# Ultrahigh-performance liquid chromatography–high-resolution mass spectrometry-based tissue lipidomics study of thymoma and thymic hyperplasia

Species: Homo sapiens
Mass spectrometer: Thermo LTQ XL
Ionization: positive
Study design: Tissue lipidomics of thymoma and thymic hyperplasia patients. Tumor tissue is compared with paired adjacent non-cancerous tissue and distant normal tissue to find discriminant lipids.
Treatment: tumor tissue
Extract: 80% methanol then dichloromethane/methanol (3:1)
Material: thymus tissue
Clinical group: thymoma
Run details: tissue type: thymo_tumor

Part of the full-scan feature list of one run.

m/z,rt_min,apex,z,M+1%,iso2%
788.522,11.01,5.2e4,-,-,-
789.711,11.01,3.3e4,-,-,-
788.464,11.01,3.1e4,3,94,-
788.353,11.01,1.8e4,2,97,-
788.887,11.01,1.6e4,-,-,-
789.752,11.01,1.5e4,-,-,-
788.547,11.02,1.2e5,1,37,-
592.565,11.02,3.3e4,1,56,-
834.652,11.02,1.8e4,-,-,-
788.570,11.04,1.2e5,-,-,-
788.679,11.04,1.0e5,1,48,14
789.677,11.04,5.2e4,1,28,-
827.573,11.04,4.2e4,1,37,-
200.035,11.04,2.9e4,-,-,-
812.698,11.04,2.4e4,-,-,-
814.689,11.04,2.0e4,-,-,-
789.495,11.04,1.8e4,-,-,-
789.442,11.04,1.8e4,-,-,-
788.685,11.05,9.7e4,1,50,15
735.609,11.05,2.3e4,-,-,-
811.736,11.05,1.6e4,-,-,-
811.724,11.05,1.6e4,-,-,-
200.032,11.07,3.4e4,-,-,-
1171.953,11.07,2.0e4,1,87,-
618.581,11.07,2.0e4,1,60,-
872.566,11.07,1.9e4,-,-,-
815.672,11.07,1.6e4,-,-,-
198.160,11.08,3.9e4,-,-,-
788.816,11.10,1.9e4,-,-,-
612.547,11.10,1.6e4,-,-,-
658.488,11.11,2.0e4,-,-,-
800.126,11.11,1.8e4,-,-,-
788.329,11.11,1.6e4,-,-,-
833.648,11.13,3.0e4,-,-,-
970.717,11.13,2.0e4,1,66,-
734.605,11.16,5.6e4,-,-,-
716.558,11.16,2.6e4,-,-,-
811.710,11.16,2.3e4,-,-,-
790.655,11.16,2.0e4,-,-,-
787.659,11.17,5.8e4,-,-,-
788.560,11.19,5.1e4,-,-,-
788.784,11.19,1.6e4,-,-,-
788.659,11.20,9.2e4,-,-,-
789.587,11.20,5.8e4,-,-,-
782.569,11.20,2.6e4,-,-,-
786.629,11.20,1.9e4,-,-,-
812.638,11.20,1.9e4,-,-,-
890.661,11.22,4.9e4,-,-,-
644.597,11.22,4.0e4,1,49,-
788.676,11.22,3.3e4,-,-,-
641.511,11.22,3.3e4,1,58,-
761.624,11.22,1.6e4,-,-,-
657.485,11.25,4.7e4,-,-,-
760.620,11.26,3.7e4,-,-,-
786.568,11.26,2.0e4,1,39,-
198.166,11.28,3.1e4,-,-,-
891.664,11.28,2.8e4,1,40,-
114.066,11.29,2.4e4,-,-,-
132.102,11.31,1.6e5,-,-,-
792.564,11.31,3.6e4,-,-,-
667.526,11.31,1.6e4,-,-,-
814.602,11.34,2.6e4,-,-,-
631.469,11.34,2.4e4,1,44,-
615.495,11.35,2.1e4,-,-,-
384.335,11.35,1.6e4,-,-,-
851.670,11.37,1.6e4,-,-,-
816.658,11.40,2.0e4,-,-,-
384.336,11.40,1.8e4,-,-,-
824.651,11.41,1.1e5,1,53,-
837.682,11.43,2.7e4,-,-,-
762.578,11.46,1.9e4,-,-,-
200.036,11.46,1.7e4,-,-,-
762.638,11.47,2.0e4,-,-,-
850.666,11.49,2.9e4,-,-,-
789.647,11.53,3.8e4,-,-,-
463.447,11.53,3.2e4,-,-,-
762.628,11.53,1.7e4,-,-,-
786.628,11.53,1.5e4,-,-,-
788.689,11.55,3.2e4,-,-,-
785.589,11.55,2.2e4,-,-,-
720.554,11.56,2.0e4,-,-,-
565.566,11.59,3.3e4,-,-,-
754.559,11.61,1.8e4,-,-,-
767.578,11.64,2.0e4,-,-,-
789.589,11.67,3.8e4,-,-,-
814.670,11.67,2.9e4,1,35,-
716.559,11.69,1.1e5,1,40,-
788.713,11.69,1.7e4,-,-,-
788.656,11.75,5.3e4,-,-,-
874.667,11.75,4.1e4,1,55,-
789.647,11.75,3.0e4,-,-,-
198.164,11.75,2.9e4,-,-,-
605.521,11.75,2.2e4,-,-,-
776.617,11.75,1.9e4,1,50,-
200.027,11.75,1.6e4,-,-,-
788.570,11.78,2.8e4,1,57,-
756.634,11.79,3.7e4,1,44,-
605.527,11.81,2.1e4,-,-,-
200.031,11.81,2.1e4,-,-,-
746.640,11.81,1.6e4,-,-,-
686.571,11.82,5.8e4,1,44,11
746.627,11.82,1.6e4,-,-,-
663.575,11.85,7.4e4,1,24,-
198.166,11.85,2.9e4,-,-,-
384.336,11.85,1.9e4,-,-,-
200.033,11.87,1.8e4,-,-,-
746.548,11.88,3.3e4,1,39,-
789.659,11.88,2.9e4,-,-,-
789.594,11.88,2.0e4,-,-,-
384.338,11.88,1.9e4,-,-,-
683.501,11.91,3.5e4,1,47,-
830.646,11.91,2.4e4,1,74,-
605.510,11.93,2.0e4,-,-,-
667.526,11.94,3.8e4,1,43,-
825.655,11.96,9.9e4,1,25,-
808.665,11.96,8.4e4,1,43,14
624.555,11.96,2.2e4,1,33,-
854.662,11.96,1.7e4,-,-,-
788.675,11.97,1.6e4,-,-,-
688.587,12.04,4.9e4,1,45,-
789.662,12.04,2.5e4,-,-,-
900.683,12.05,7.6e4,-,-,-
845.608,12.05,6.4e4,1,25,-
788.585,12.05,2.4e4,-,-,-
788.659,12.05,1.7e4,-,-,-
901.686,12.10,3.6e4,1,37,-
384.338,12.10,2.5e4,1,29,-
198.163,12.10,2.0e4,-,-,-
142.026,12.10,1.8e4,-,-,-
788.541,12.10,1.5e4,-,-,-
761.653,12.13,1.6e4,1,44,-
800.672,12.16,1.3e5,-,-,-
867.665,12.16,4.4e4,-,-,-
799.603,12.16,3.8e4,1,20,-
748.611,12.16,2.2e4,-,-,-
848.651,12.17,8.7e4,1,53,10
804.589,12.19,2.2e4,1,45,-
818.590,12.21,1.5e5,1,36,9
866.662,12.22,9.1e4,-,-,-
798.600,12.22,8.2e4,-,-,-
801.674,12.22,2.7e4,1,18,-
198.167,12.22,1.9e4,-,-,-
646.576,12.28,6.8e4,1,39,8
620.560,12.28,1.6e4,1,38,-
813.684,12.30,6.7e4,1,42,-
892.677,12.30,1.7e4,1,56,-
200.035,12.30,1.6e4,-,-,-
832.697,12.32,6.7e4,-,-,-
774.625,12.32,2.2e4,-,-,-
802.570,12.33,2.0e4,1,40,-
833.699,12.36,1.6e4,-,-,-
776.616,12.39,2.2e4,1,57,-
773.652,12.42,8.4e4,-,-,-
184.073,12.42,5.0e4,-,-,-
423.306,12.42,3.2e4,-,-,-
780.629,12.42,2.3e4,-,-,-
132.102,12.44,1.6e5,1,4,-
186.044,12.44,1.1e5,-,-,-
167.013,12.44,1.0e5,-,-,-
802.631,12.44,9.2e4,1,40,-
789.665,12.44,2.6e4,-,-,-
198.166,12.44,2.1e4,-,-,-
189.102,12.47,6.9e4,-,-,-
384.356,12.47,2.3e4,-,-,-
384.337,12.47,1.9e4,-,-,-
170.066,12.49,4.5e4,-,-,-
875.670,12.52,4.1e4,1,25,-
825.680,12.53,1.8e4,-,-,-
874.668,12.57,9.0e4,-,-,-
384.336,12.61,1.9e4,-,-,-
104.070,12.63,1.9e4,-,-,-
1160.001,12.69,2.3e4,1,59,28
607.469,12.69,1.9e4,1,44,-
852.673,12.71,4.3e4,-,-,-
384.337,12.72,2.2e4,-,-,-
586.540,12.74,4.7e4,-,-,-
591.495,12.76,4.0e4,-,-,-
750.627,12.77,5.9e4,1,18,-
1186.017,12.82,2.7e4,-,-,-
1050.864,12.82,1.6e4,1,72,-
690.602,12.88,7.6e4,1,37,10
1187.020,12.88,2.1e4,-,-,-
688.587,12.91,9.1e4,1,41,-
662.606,12.91,1.9e4,-,-,-
198.167,12.91,1.7e4,-,-,-
662.547,12.93,2.4e4,1,47,-
494.529,12.94,1.1e5,1,27,-
782.606,12.94,6.6e4,1,54,-
761.221,12.94,1.5e4,-,-,-
800.653,12.96,1.3e5,1,36,14
198.161,12.96,2.0e4,-,-,-
633.486,12.97,1.3e5,1,36,3
798.600,12.99,7.8e4,1,44,-
384.335,13.01,2.2e4,-,-,-
824.615,13.05,2.4e4,1,49,-
1000.850,13.05,2.0e4,-,-,-
130.159,13.08,2.0e4,-,-,-
806.606,13.11,1.6e5,1,38,-
125.986,13.11,3.0e4,-,-,-
384.336,13.11,2.4e4,1,24,-
